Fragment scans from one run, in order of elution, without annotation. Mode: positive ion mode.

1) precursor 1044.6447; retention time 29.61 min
241.1576 24
255.1474 16
387.3557 14
401.3678 4
427.3809 15
441.3560 56
455.3506 10
529.3396 4
587.4063 20
627.5506 40
641.5026 53
715.4007 11
755.6434 3
769.6369 4
773.4463 17
827.5908 100
841.8034 3
955.7554 13

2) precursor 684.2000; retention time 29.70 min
147.0654 8
149.0449 28
167.0558 4
207.0324 8
221.0845 47
223.0645 5
225.0430 26
239.0951 14
266.9989 11
281.0515 17
285.0099 14
295.1045 3
299.0612 9
324.9884 4
341.0176 100
355.0700 67
359.0284 75
400.9829 13
415.0409 3
418.9944 5
429.0891 36
443.1679 4
475.0089 6

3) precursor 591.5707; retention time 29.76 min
207.0204 6
250.1069 7
285.1049 8
308.2358 6
312.3253 10
353.3174 14
364.3077 20
381.1604 7
401.0663 8
405.2482 11
423.3001 8
459.5591 12
464.3582 7
473.3036 10
476.4062 9
505.6054 11
507.2281 15
513.3754 10
517.5137 9
519.3955 8
529.5767 8
530.5960 14
531.4169 44
532.4919 16
533.4787 18
534.4464 7
535.4024 9
545.5784 26
547.4316 9
556.4742 27
569.4799 13
573.3618 84
574.4758 100
575.7999 13
579.4521 21
583.2015 61

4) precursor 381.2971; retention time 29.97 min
106.9946 3
108.9920 5
123.0170 5
137.1307 5
151.0048 36
243.1978 6
245.1115 100
257.1271 12
265.3021 3
271.1953 3
285.2772 5
297.2600 11
309.3048 7
315.3271 4
321.1985 6
323.2108 17
325.2401 5
335.3930 5
336.3863 7
337.2903 4
345.3342 4
363.2942 46
364.2227 8

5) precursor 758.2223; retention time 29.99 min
124.9999 3
128.9542 3
147.0657 13
149.0450 40
167.0554 3
184.0734 100
207.0318 9
221.0844 32
225.0433 17
239.0954 8
266.9986 4
281.0512 67
285.0098 7
299.0620 44
326.9661 7
341.0180 51
344.9760 9
355.0702 28
359.0291 37
415.0369 46
429.0897 14
496.9131 3
669.9550 3

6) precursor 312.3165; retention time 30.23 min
275.2524 4
276.2738 13
277.2459 48
294.2993 22
295.2675 100

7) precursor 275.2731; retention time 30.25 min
67.0887 4
81.0482 21
83.1179 5
93.1172 5
95.0763 21
97.0742 8
107.1086 9
109.1397 21
111.1408 5
121.0354 37
123.0551 20
125.1051 3
135.0378 100
137.0940 15
149.0610 99
151.0850 11
163.1049 70
165.0972 17
177.1158 59
179.1433 29
191.1653 49
193.1647 36
205.1821 40
207.2153 4
219.1950 44
233.2871 12
247.2895 8
257.2121 3

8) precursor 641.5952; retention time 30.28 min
242.0718 10
255.2910 32
332.2233 8
337.2655 7
351.3784 8
355.2259 19
387.1284 8
389.4156 11
397.2873 11
427.4555 18
433.3963 7
441.3787 35
442.5398 8
455.4090 11
462.4370 11
481.5479 15
495.4348 7
517.5041 11
521.3938 18
526.3246 11
542.3282 11
553.3918 8
556.3993 11
557.1839 14
566.9521 14
580.6704 9
581.3022 16
583.3958 9
591.5073 9
598.3719 15
604.6877 11
605.4825 13
623.4206 100
624.3515 56
625.2712 10
630.1417 11

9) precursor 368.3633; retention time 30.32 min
186.1119 4
199.9809 4
228.0631 5
281.0539 9
294.2289 6
295.0780 3
303.3618 3
307.3462 4
309.2114 11
311.1992 7
322.9118 5
327.1562 7
332.2586 5
333.3271 9
340.3242 100
341.3772 9
350.4218 49
351.3844 20

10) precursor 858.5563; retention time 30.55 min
241.1609 9
255.1436 46
387.2764 15
441.2761 45
455.4641 17
515.2578 6
587.3979 17
641.4162 100
769.6126 6
787.5380 4

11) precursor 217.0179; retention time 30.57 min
103.0587 5
111.0675 9
119.0180 6
121.1153 4
128.9826 4
129.9370 4
147.1879 8
155.0815 61
157.1106 47
158.0143 10
161.0996 5
173.0764 63
174.9495 4
199.0966 100

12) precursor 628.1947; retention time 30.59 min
206.9330 8
215.1537 3
223.0857 49
228.2194 4
241.1360 9
249.1782 4
253.1263 4
255.2020 4
309.1697 5
326.3641 3
341.3666 17
355.1285 16
369.1575 6
371.1389 100
406.3455 4
428.4564 10
439.4065 17
445.2226 26
497.4804 3
500.7132 4
509.3621 4
528.0589 7
543.1714 16
544.4129 8
565.5628 6
569.6185 13
570.5645 13
586.4447 5
591.6909 5
593.0928 49
593.7401 6
608.4015 5
609.6161 6
610.6557 38
611.4728 54
620.6594 4

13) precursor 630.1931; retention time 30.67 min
153.0606 8
201.1257 13
207.0678 10
223.0221 41
224.0937 23
225.0598 26
299.1033 7
311.3057 9
341.3375 7
342.4180 23
343.2524 11
371.2282 47
372.1663 48
373.1906 100
415.3750 12
445.3549 10
446.2575 13
447.1839 47
453.2894 8
477.4252 10
493.8419 7
515.4882 16
518.5645 9
545.1953 54
546.1891 8
555.4409 14
557.2358 18
569.6069 10
571.5236 10
578.1234 17
586.3397 8
595.2061 58
603.7395 11
611.7356 23
612.7036 49
613.6097 94

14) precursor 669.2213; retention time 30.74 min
264.8574 16
269.3169 100
270.2138 75
277.2990 20
283.2700 16
301.1895 25
311.1662 26
332.4073 18
340.1730 24
385.0429 17
425.3534 18
469.4354 22
483.3879 18
494.7528 54
523.6185 16
530.5162 40
537.3431 74
538.0925 27
539.5389 27
545.6621 57
546.2797 34
549.4498 16
550.5311 19
557.3947 27
584.4659 27
595.2441 24
600.1593 25
611.3099 67
613.3746 21
625.3862 33
630.8934 75
633.7377 34
639.3259 29
651.4314 56
652.3761 69
660.5326 63

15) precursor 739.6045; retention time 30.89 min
305.2242 25
339.1076 12
350.3331 19
362.3881 12
364.4092 18
368.4250 21
369.4176 14
379.3641 18
386.4207 28
399.3768 32
447.3876 14
502.5875 19
526.6877 13
567.6581 16
577.6169 19
596.1233 13
629.8130 14
641.6923 52
642.5548 12
647.5192 35
654.4093 27
655.3869 28
664.7183 25
665.7183 25
679.5463 21
680.8447 31
681.7748 57
691.0270 14
692.2305 14
694.3218 17
696.4286 26
697.4589 21
700.9227 12
709.2687 17
721.6567 100
722.5374 39

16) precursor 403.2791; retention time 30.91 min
136.9467 15
329.3123 100
330.3260 5

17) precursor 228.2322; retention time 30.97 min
128.1399 4
169.0937 4
175.1418 44
193.1017 100
210.1547 29
211.1881 100

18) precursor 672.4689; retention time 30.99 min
201.0427 9
255.1532 100
401.2826 13
455.3041 91
583.4642 4
601.3027 19
655.2703 27

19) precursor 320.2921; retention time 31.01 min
111.0017 2
122.0616 1
125.0998 2
166.1021 2
166.9515 1
178.1096 1
181.1537 1
182.1944 2
185.0757 1
194.1526 2
201.0533 4
207.2459 1
211.1255 1
217.1791 2
219.2046 1
221.1812 3
233.1420 1
234.0020 1
235.0866 3
236.0487 2
257.2828 3
258.0849 1
260.0927 2
262.2958 1
274.2656 2
275.2646 2
277.3047 1
278.2310 3
285.1772 5
290.1815 1
292.3427 1
293.2936 2
302.2953 14
303.2895 12
304.1803 2
320.2945 100

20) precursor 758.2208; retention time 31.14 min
147.0658 10
149.0448 33
184.0734 100
207.0322 5
221.0840 28
225.0426 18
239.0945 8
261.1095 3
266.9996 4
281.0513 55
285.0089 7
299.0615 44
326.9643 7
341.0174 36
344.9771 7
355.0703 26
359.0284 33
415.0369 30
429.0876 9
475.0045 3

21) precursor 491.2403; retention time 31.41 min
135.0258 7
164.9212 11
168.9915 11
184.9627 14
192.0784 6
206.9911 53
210.1135 6
291.1503 4
293.2679 9
315.3574 4
360.3618 4
371.3999 11
375.4158 10
389.3360 5
397.2086 4
401.7165 4
402.9961 11
419.4417 4
431.4507 32
433.4822 26
434.4650 9
435.3543 46
447.4919 8
448.3803 4
449.3417 10
455.4938 21
459.4102 5
462.4262 5
471.4296 6
473.3694 100
474.3755 32
482.8998 11
484.7498 12
487.4453 8
488.3842 8
489.2862 82

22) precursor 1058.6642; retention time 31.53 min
241.1547 3
255.2436 43
387.2118 12
401.3198 7
441.4635 27
455.3776 47
515.3703 5
529.4991 3
587.4529 23
641.4852 65
655.5897 13
694.5403 3
715.5009 19
769.5743 7
787.5107 35
795.2218 4
840.4521 6
841.5309 100
842.2888 4
916.5432 5
942.8497 7
948.2706 4
969.6938 23
1040.2034 5

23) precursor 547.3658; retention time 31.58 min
164.8774 14
210.1227 6
236.1926 18
237.1628 6
279.0804 6
295.1181 11
313.2701 12
314.2759 9
319.2699 5
326.6917 11
337.2210 6
343.3540 6
353.2188 6
386.2738 5
411.3764 7
435.4001 16
445.2971 6
449.1815 7
459.4269 11
462.3514 23
471.4518 8
473.3714 7
477.8687 7
483.4980 6
485.4817 14
487.3144 51
488.3760 14
489.4118 34
491.4690 7
514.6158 8
517.3170 12
519.5411 6
528.7872 24
529.4497 100
530.4322 70
531.3745 9

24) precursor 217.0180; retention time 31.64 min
111.0504 10
115.0997 7
129.0705 20
130.0274 4
143.0389 5
147.0547 10
155.0550 48
157.0562 62
159.0484 3
173.0623 100
175.1105 12
189.2002 6
198.2339 3
199.0489 68

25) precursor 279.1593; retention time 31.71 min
95.0432 4
111.1244 5
123.0557 9
135.1075 5
137.1539 5
148.9870 36
151.1061 6
165.1517 7
167.0804 4
172.1565 3
176.9234 3
179.2227 5
191.1706 4
205.1100 100
207.2370 5
237.1903 4
243.2977 3
245.3114 4
251.1056 4
261.3119 92
262.2664 12
263.2661 19

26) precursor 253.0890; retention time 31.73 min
83.1129 3
99.0528 4
111.1388 4
121.0915 5
123.0881 7
125.1020 8
128.9928 8
137.1383 3
138.1072 10
151.0921 4
169.1021 5
175.0146 6
176.9726 7
178.1081 4
179.1816 5
189.1035 7
192.9581 34
193.9602 7
195.0558 41
196.2305 21
197.2482 8
207.2487 13
211.0828 60
212.9687 4
217.1826 15
225.1339 8
235.2440 100
236.1812 24
243.2610 5

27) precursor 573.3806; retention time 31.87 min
227.1805 11
242.2883 12
243.2843 15
283.1716 12
373.3233 21
387.1431 22
394.4716 11
409.4102 31
434.1123 12
455.4619 15
456.5309 12
459.4188 20
471.3074 14
472.8526 14
488.4478 62
489.2805 46
499.4670 38
500.6585 28
502.7600 22
510.0620 14
513.3549 49
514.3095 24
515.4460 97
529.2250 47
530.2460 13
531.2988 12
538.4825 27
544.0338 12
545.5249 17
554.9090 38
555.5288 100
556.5182 73
557.4612 39
564.8466 61
566.0366 24
567.1600 22

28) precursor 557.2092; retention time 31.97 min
183.2111 9
339.9953 11
469.3446 3
497.1891 4
513.5152 3
538.8745 11
540.0815 100
549.4156 5

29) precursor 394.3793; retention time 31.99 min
97.1324 7
164.9475 4
201.2167 6
207.2048 4
217.0979 4
227.0845 4
240.2295 5
261.2062 4
265.2924 21
266.1418 7
270.2410 5
273.2003 9
279.2611 7
280.7998 6
287.1204 4
297.1753 6
302.1941 5
305.0855 6
306.3015 4
308.1422 4
309.0877 12
310.1514 15
332.3816 5
334.1901 19
335.2345 11
336.3607 27
337.2077 5
348.3352 17
349.3413 22
350.2552 18
351.0674 14
359.2909 16
362.7311 9
367.6879 7
376.3903 100
377.3965 48

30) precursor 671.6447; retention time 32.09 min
259.0642 4
287.7362 4
301.2989 5
319.2705 4
336.3251 100
373.3902 5
389.3906 6
409.4301 5
448.7576 4
451.3262 8
465.5613 4
484.4287 4
485.7205 7
511.5747 5
523.6755 6
532.7646 3
551.3528 16
553.3977 5
567.2135 6
570.2160 6
573.6585 8
587.2110 13
590.5518 5
594.5006 4
595.7101 4
609.5663 6
611.4047 7
612.4097 10
613.2892 9
623.5453 6
626.5273 4
641.3007 13
653.7653 17
654.4493 11
655.4985 7
663.5208 7

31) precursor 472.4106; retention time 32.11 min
103.1193 6
171.9871 9
185.1076 6
191.0226 6
193.1399 6
213.1566 5
223.9833 6
239.0765 6
269.2304 28
279.0753 13
353.1685 8
355.8568 8
366.1579 7
381.1112 9
384.3674 10
385.1739 8
386.1150 5
387.1120 32
388.0992 8
395.2182 7
409.4507 9
412.3928 27
413.4332 5
414.1910 12
417.2118 100
426.3788 18
427.4251 22
429.1173 8
434.2282 7
436.3801 7
437.3525 5
454.2522 59
455.4141 71
456.3383 10
463.8481 5
464.5626 8

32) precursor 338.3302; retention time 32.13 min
254.2696 4
268.2231 4
282.2362 4
303.2816 34
320.3251 10
321.3095 100

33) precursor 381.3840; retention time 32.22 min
137.1218 7
142.0937 4
147.1406 4
151.1027 6
227.1775 4
245.1433 78
257.1593 33
267.2220 8
295.2755 5
297.2888 10
307.2562 4
315.3754 11
319.2813 5
321.3968 15
323.3892 8
325.3423 6
336.4130 30
339.2863 4
349.4166 6
354.3848 77
363.3871 100
364.4344 12
365.2274 4

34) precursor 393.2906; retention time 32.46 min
128.9533 6
149.0234 100
150.0267 96
151.0281 43
167.0343 11
168.0372 12
169.0373 4
219.1708 3
335.3284 5
344.1553 4
351.3627 7

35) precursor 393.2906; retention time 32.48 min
72.0912 7
113.1469 35
114.0858 22
148.9731 92
150.0047 80
151.0033 53
167.0957 15
168.0897 13
168.9927 11
261.1493 9
262.1825 24
263.2052 20
279.1210 20
280.1795 90
281.1936 100
357.3810 3
375.3723 40
376.3247 11

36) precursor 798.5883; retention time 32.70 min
207.8145 20
219.2545 16
353.2896 21
391.3979 25
481.2794 14
487.3945 15
488.3867 18
497.3455 16
507.3542 16
511.0896 20
560.0220 14
591.7219 47
599.5702 42
608.8615 22
613.6910 32
636.4984 16
657.6147 26
660.9244 37
662.7164 28
702.5126 16
706.6134 24
711.1343 15
713.3597 38
716.8800 30
722.8644 16
723.8289 25
738.9014 27
739.7183 65
740.6776 100
753.5621 13
755.6661 25
760.5168 23
762.6624 42
770.7908 30
780.6531 98
781.6024 20

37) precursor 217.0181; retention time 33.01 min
111.0424 16
119.0863 5
129.0251 5
129.9661 5
143.8857 4
147.1514 3
155.0351 66
157.0372 61
173.1053 100
175.2279 4
176.0703 4
189.1461 7
190.0891 4
199.0720 64
200.0454 10

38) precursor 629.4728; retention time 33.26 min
199.0675 4
223.0236 4
239.1438 14
282.9939 4
289.2733 7
341.2789 8
345.3537 6
355.3643 15
356.2532 11
377.3036 5
384.3506 5
385.3083 4
389.4186 4
415.2756 5
416.4846 4
440.4090 4
453.5307 5
454.5417 7
485.5572 4
490.7217 6
515.5076 4
545.0829 7
568.3277 7
569.3470 8
571.3367 14
573.3827 6
575.4990 8
584.9434 11
586.1335 6
594.7036 5
602.4017 4
610.6466 100
611.6757 77
612.6553 30
620.3165 4
621.2354 17

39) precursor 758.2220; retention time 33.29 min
124.9994 3
128.9524 3
147.0656 15
149.0448 39
167.0558 5
184.0733 100
207.0326 6
221.0844 26
225.0429 16
239.0958 7
266.9991 7
281.0511 53
285.0096 10
299.0616 43
324.9850 4
326.9659 11
341.0176 35
344.9768 16
355.0701 13
359.0283 25
415.0374 11
656.7305 3

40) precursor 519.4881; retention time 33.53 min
210.1377 100
227.1740 34
501.5740 6
502.5034 65
519.4945 6

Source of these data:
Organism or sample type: Homo sapiens
MS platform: LTQ Orbitrap Velos
Run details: material: Calu-3 2B4 cells; time: 12 hours; method: lipidomics, positive mode; treatment: icMERS-CoV infection
Data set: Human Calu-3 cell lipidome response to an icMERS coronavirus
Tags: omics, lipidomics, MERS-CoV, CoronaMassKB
